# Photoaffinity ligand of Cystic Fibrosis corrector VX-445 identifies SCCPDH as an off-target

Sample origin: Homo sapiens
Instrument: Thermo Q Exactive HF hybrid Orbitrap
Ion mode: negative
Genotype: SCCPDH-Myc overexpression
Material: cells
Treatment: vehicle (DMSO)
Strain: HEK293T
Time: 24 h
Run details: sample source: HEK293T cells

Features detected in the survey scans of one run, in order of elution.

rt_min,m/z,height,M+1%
5.03,131.054,3.4e4,-
5.03,264.010,7.1e4,-
5.04,415.035,2.5e4,-
5.04,172.121,1.5e5,-
5.05,128.035,1.3e5,-
5.09,243.062,7.6e4,9
5.09,325.066,3.2e4,-
5.11,280.104,6.9e4,-
5.11,134.865,7.6e4,-
5.11,130.039,2.7e4,-
5.11,469.781,2.6e4,-
5.13,279.060,2.5e5,12
5.13,132.867,2.1e5,-
5.13,257.078,6.4e4,15
5.13,253.908,4.6e4,-
5.13,308.099,1.1e5,13
5.13,430.084,4.6e4,15
5.13,134.864,1.1e5,-
5.13,136.862,6.0e4,-
5.13,247.994,2.9e4,-
5.14,185.993,5.9e4,-
5.14,227.960,4.0e4,-
5.14,347.047,3.7e4,-
5.14,255.905,2.8e4,-
5.15,213.013,7.8e4,-
5.15,196.022,1.7e5,7
5.16,160.841,9.1e4,-
5.16,164.836,2.8e4,-
5.17,162.839,7.8e4,-
5.18,171.946,2.7e4,-
5.20,174.956,2.5e4,-
5.20,144.923,2.4e4,-
5.21,146.965,3.7e4,-
5.22,217.030,8.2e4,-
5.23,102.957,2.9e4,-
5.23,157.011,2.4e4,-
5.23,198.074,7.8e4,-
5.23,187.037,7.5e4,-
5.23,189.035,2.5e4,-
5.24,215.033,2.4e5,-
5.24,197.066,8.4e4,-
5.24,276.018,5.6e4,-
5.24,116.928,1.5e5,-
5.24,151.060,1.4e5,7
5.24,242.052,4.4e4,-
5.24,115.920,2.7e4,-
5.24,350.072,3.3e4,-
5.24,363.107,2.6e4,-
5.25,282.085,1.4e5,12
5.26,293.049,3.4e4,-
5.26,231.023,7.1e4,-
5.26,131.090,4.1e4,-
5.26,204.004,3.0e4,-
5.27,326.109,1.7e5,13
5.27,116.035,9.5e4,-
5.27,98.025,6.3e4,-
5.27,315.081,5.7e4,-
5.27,104.035,2.4e4,-
5.27,214.033,1.2e5,6
5.27,74.025,3.7e4,-
5.27,367.136,3.0e4,-
5.28,269.088,5.8e4,-
5.28,179.056,1.5e5,7
5.28,225.061,4.3e4,-
5.28,331.055,3.9e4,-
5.28,310.151,3.2e4,-
5.29,107.025,3.4e4,-
5.29,208.072,2.5e4,-
5.29,214.048,4.3e4,17
5.29,266.088,2.9e4,-
5.30,230.007,1.1e5,-
5.30,397.930,4.1e4,-
5.30,481.892,4.9e4,-
5.30,532.793,4.0e4,-
5.31,565.853,3.5e4,-
5.31,649.816,3.0e4,-
5.31,616.755,2.8e4,-
5.31,700.717,2.7e4,-
5.34,793.665,2.4e4,-
5.37,146.045,1.2e5,-
5.38,759.671,1.9e5,62
5.38,112.985,1.6e5,-
5.38,635.730,3.4e4,-
5.38,930.593,3.0e4,-
5.38,717.192,2.9e4,-
5.38,675.709,4.4e4,58
5.38,1011.058,2.5e4,-
5.38,928.593,1.4e5,-
5.38,971.574,1.0e5,-
5.38,674.710,4.0e4,-
5.38,846.133,2.4e4,-
5.39,801.652,2.3e5,-
5.39,758.672,1.4e5,-
5.39,803.651,9.6e4,-
5.39,804.649,9.3e4,-
5.39,300.878,5.8e4,-
5.39,928.096,5.6e4,92
5.39,1013.554,5.4e4,-
5.39,213.924,5.0e4,-
5.39,298.886,4.8e4,-
5.39,760.172,4.4e4,-
5.39,172.985,2.8e4,-
5.39,214.919,1.8e5,-
5.39,844.632,1.5e5,50
5.39,720.687,8.9e4,-
5.39,759.173,4.5e4,-
5.40,927.594,1.9e5,-
5.40,842.633,1.6e5,-
5.40,468.801,9.5e4,-
5.40,972.572,7.2e4,20
5.40,802.153,7.1e4,-
5.40,843.135,5.4e4,-
5.40,551.768,5.3e4,-
5.40,801.154,4.4e4,-
5.40,972.074,3.2e4,-
5.40,885.614,2.3e5,-
5.40,636.724,8.5e4,-
5.40,1010.556,7.9e4,-
5.40,845.133,4.7e4,-
5.40,1014.553,2.5e4,-
5.41,384.840,9.0e4,-
5.41,970.076,4.8e4,-
5.41,633.732,7.6e4,-
5.41,969.077,4.0e4,-
5.41,1011.555,1.2e5,85
5.41,549.770,1.1e5,-
5.41,552.763,1.0e5,-
5.41,886.115,6.4e4,72
5.41,719.691,5.2e4,-
5.41,803.153,4.7e4,-
5.41,1012.057,4.1e4,-
5.42,968.575,2.3e5,74
5.42,843.632,2.0e5,-
5.42,926.595,1.1e5,-
5.42,887.613,9.8e4,85
5.42,844.134,7.2e4,-
5.42,718.192,3.2e4,-
5.43,112.985,1.6e5,-
5.43,929.593,7.4e4,-
5.43,761.172,3.0e4,-
5.43,885.116,5.3e4,-
5.43,971.076,4.4e4,-
5.43,927.096,3.5e4,-
5.43,846.631,2.7e4,-
5.45,1013.056,4.0e4,-
5.45,148.043,1.4e5,-
5.47,835.646,3.0e4,55
5.47,793.665,2.4e4,78
5.47,877.627,3.0e4,73
5.49,232.005,9.2e4,-
5.49,616.755,3.6e4,-
5.49,700.717,3.4e4,15
5.49,399.928,2.7e4,-
5.50,784.679,2.4e4,-
5.51,483.889,3.1e4,-
5.52,289.102,1.2e5,16
5.52,532.793,5.5e4,-
5.52,333.092,5.2e4,19
5.52,448.831,5.0e4,-
5.53,364.870,6.3e4,-
5.53,280.908,5.9e4,-
5.53,196.947,3.0e4,-
5.54,216.031,3.1e4,-
5.55,152.986,3.9e4,-
5.57,167.020,1.1e5,-
5.57,174.956,2.5e4,-
5.57,264.935,2.5e4,-
5.59,179.056,2.3e5,6
5.59,269.088,1.1e5,11
5.59,208.072,2.7e4,-
5.59,119.034,2.9e4,-
5.59,128.035,6.3e4,-
5.59,266.088,2.7e4,-
5.59,310.114,2.5e4,-
5.60,469.283,2.5e4,-
5.60,401.005,2.4e4,-
5.61,132.029,1.4e5,-
5.61,187.108,5.7e4,-
5.61,105.019,4.0e4,-
5.61,217.083,2.5e5,9
5.61,555.484,6.9e4,20
5.61,88.040,2.7e4,-
5.62,187.072,1.4e5,8
5.62,153.123,5.0e4,-
5.62,405.017,2.8e4,-
5.62,203.067,7.8e4,12
5.62,173.056,6.8e4,-
5.62,173.009,5.5e4,-
5.62,146.082,5.0e4,-
5.62,175.035,1.8e5,6
5.62,132.029,1.7e5,5
5.62,385.322,7.5e4,17
5.62,275.089,6.0e4,13
5.62,198.991,3.7e4,-
5.62,176.998,2.7e4,-
5.62,259.130,2.6e4,-
5.62,214.153,2.5e4,-
5.63,216.163,2.1e5,12
5.63,92.996,8.3e4,-
5.63,378.098,4.4e4,15
5.63,206.103,1.2e5,-
5.63,154.965,8.4e4,-
5.63,220.988,4.9e4,-
5.63,473.245,4.7e4,26
5.63,101.024,4.5e4,-
5.63,147.029,3.7e4,-
5.63,170.987,3.4e4,-
5.63,94.981,2.6e4,-
5.64,106.040,1.7e5,-
5.64,285.073,1.5e5,14
5.64,116.928,1.4e5,-
5.64,243.062,5.2e4,-
5.64,138.970,4.9e4,-
5.64,217.013,4.4e4,-
5.64,235.003,4.2e4,-
5.64,83.025,2.6e4,-
5.64,110.024,2.4e4,-
5.64,490.224,7.2e4,21
5.64,96.960,4.7e4,-
5.64,167.015,3.0e4,-
5.64,289.068,2.5e4,-
5.65,302.099,1.4e5,13
5.65,185.006,5.8e4,-
5.65,197.149,3.5e4,-
5.65,283.147,2.6e4,-
5.65,267.010,2.5e4,-
5.65,202.997,1.7e5,6
5.65,325.065,2.5e4,-
5.66,302.052,2.0e5,13
5.66,106.041,9.2e4,-
5.66,115.920,8.7e4,-
5.66,118.917,8.2e4,-
5.66,101.933,3.9e4,-
5.66,291.007,3.8e4,-
5.66,273.017,3.0e4,-
5.66,240.051,2.7e4,-
5.66,256.059,2.6e4,-
5.66,285.001,2.5e4,-
5.66,116.928,2.5e5,-
5.66,144.923,1.2e5,-
5.66,117.928,2.7e4,-
5.67,188.981,8.2e4,-
5.67,99.926,5.6e4,-
5.67,144.991,3.8e4,-
5.67,134.894,3.1e4,-
5.67,209.004,2.7e4,-
5.67,231.931,8.6e4,-
5.67,304.079,4.0e4,-
5.67,323.013,3.1e4,-
5.68,96.970,4.9e4,-
5.68,171.946,3.2e4,-
5.68,342.044,6.7e4,-
5.68,373.010,3.3e4,-
5.68,351.009,2.4e4,-
5.69,259.001,3.5e4,-
5.69,130.992,2.9e4,-
5.69,152.996,2.6e4,-
5.69,308.998,3.0e4,-
5.70,106.041,7.7e4,-
5.70,226.995,2.7e4,-
5.71,192.928,2.8e4,-
5.73,190.928,5.4e4,-
5.73,132.867,1.1e5,-
5.73,225.061,9.0e4,9
5.73,134.864,6.3e4,-
5.73,293.049,3.3e4,-
5.73,136.862,3.0e4,-
5.74,215.033,2.1e5,-
5.74,161.045,3.8e4,-
5.75,134.865,3.8e4,-
5.75,217.030,7.2e4,-
5.75,71.014,4.7e4,-
5.76,146.938,3.5e4,-
5.77,269.088,7.0e4,-
5.77,289.102,4.1e4,18
5.80,242.052,3.2e4,-
5.80,241.010,2.9e4,-
5.80,263.097,2.5e4,-
5.81,174.956,4.3e4,-
5.83,102.957,2.9e4,-
5.85,94.995,3.8e4,-
5.85,341.004,3.2e4,-
5.91,264.028,3.4e4,17
5.91,238.025,3.2e4,-
5.91,399.096,3.3e4,20
5.91,360.130,4.3e4,18
5.91,146.965,3.8e4,-
5.92,171.946,2.4e4,-
5.92,383.123,2.0e5,19
5.92,265.044,3.2e4,-
5.93,84.009,2.4e4,-
5.93,451.110,3.7e4,22
5.93,355.020,2.7e4,-
5.94,519.098,2.9e4,-
5.94,129.975,5.2e4,-
5.94,157.011,3.5e4,-
5.94,587.086,2.5e4,-
5.94,316.042,1.2e5,15
5.95,384.029,1.2e5,19
5.95,452.017,9.6e4,20
5.95,184.059,8.3e4,-
5.96,192.109,1.0e5,8
5.96,328.084,2.4e4,-
5.96,520.004,6.8e4,21
5.96,532.047,3.0e4,-
5.96,396.072,2.4e4,-
5.97,587.992,5.9e4,18
5.97,116.071,1.6e5,7
5.97,655.980,4.9e4,21
5.97,600.035,2.8e4,-
5.97,591.985,2.5e4,-
5.98,723.968,5.0e4,-
5.98,668.023,3.2e4,-
5.98,791.956,2.7e4,-
5.98,113.988,1.1e5,-
5.98,659.973,2.6e4,-
5.98,736.011,2.4e4,-
5.99,730.443,3.2e4,-
5.99,832.424,3.0e4,-
5.99,803.400,2.6e4,-
5.99,803.999,2.4e4,-
6.00,124.121,2.0e5,-
6.00,760.411,3.2e4,-
6.00,794.404,3.0e4,-
6.00,828.398,2.6e4,-
6.00,114.989,8.0e4,-
6.00,798.430,3.5e4,-
6.00,934.406,3.2e4,-
6.00,866.418,3.0e4,-
6.00,696.449,2.8e4,-
6.01,764.437,3.1e4,-
6.01,900.412,4.4e4,-
6.01,862.391,2.6e4,-
6.02,968.399,2.9e4,-
6.03,114.989,1.2e5,-
6.03,95.025,2.4e4,-
6.04,896.386,2.7e4,-
6.07,100.933,1.2e5,-
6.07,895.346,8.8e4,-
6.07,974.496,3.3e4,-
6.07,658.891,3.1e4,-
6.08,997.326,5.8e4,-
6.08,827.858,4.7e4,-
6.08,1031.320,4.6e4,-
6.08,996.825,2.0e5,-
6.08,759.403,9.5e4,-
6.08,759.370,8.4e4,-
6.08,590.903,4.4e4,-
6.08,997.860,3.0e4,-
6.08,1042.508,2.9e4,-
6.08,1031.822,2.5e4,-
6.09,928.837,2.4e5,-
6.09,963.867,3.9e4,-
6.09,827.391,1.1e5,-
6.09,861.352,7.2e4,-
6.09,929.340,6.3e4,-
6.09,250.965,5.6e4,-
6.09,134.046,7.5e4,-
6.09,691.382,7.2e4,-
6.09,182.043,7.0e4,-
6.10,951.500,5.5e4,-
6.10,1019.846,3.0e4,-
6.10,84.991,2.6e4,-
6.10,622.892,1.4e5,-
6.10,1019.487,5.1e4,-
6.10,386.006,4.6e4,-
6.10,963.834,4.0e4,-
6.10,906.175,3.1e4,-
6.11,114.989,2.0e5,-
6.11,521.914,1.1e5,44
6.11,657.889,8.2e4,-
6.11,1042.149,5.7e4,-
6.11,90.010,5.2e4,-
6.11,895.846,4.2e4,-
6.11,79.957,2.4e4,-
6.11,974.162,6.2e4,-
6.12,317.951,1.9e5,36
6.12,827.893,5.0e4,-
6.12,318.018,3.0e4,-
6.12,1019.821,2.6e4,-
6.12,861.887,4.1e4,-
6.12,725.911,3.1e4,-
6.12,1031.855,2.9e4,-
6.13,191.994,1.9e5,-
6.13,793.397,1.1e5,-
6.13,327.970,9.5e4,-
6.13,589.969,7.0e4,-
6.13,691.415,6.4e4,-
6.13,453.993,5.8e4,-
6.13,657.388,4.8e4,-
6.13,759.871,3.6e4,-
6.13,1042.482,3.0e4,-
6.13,657.421,3.0e4,-
6.13,894.843,2.0e5,-
6.13,962.831,1.6e5,-
6.13,827.358,8.8e4,-
6.13,725.945,8.5e4,-
6.13,521.981,5.8e4,-
6.13,929.874,3.4e4,-
6.13,726.879,2.6e4,-
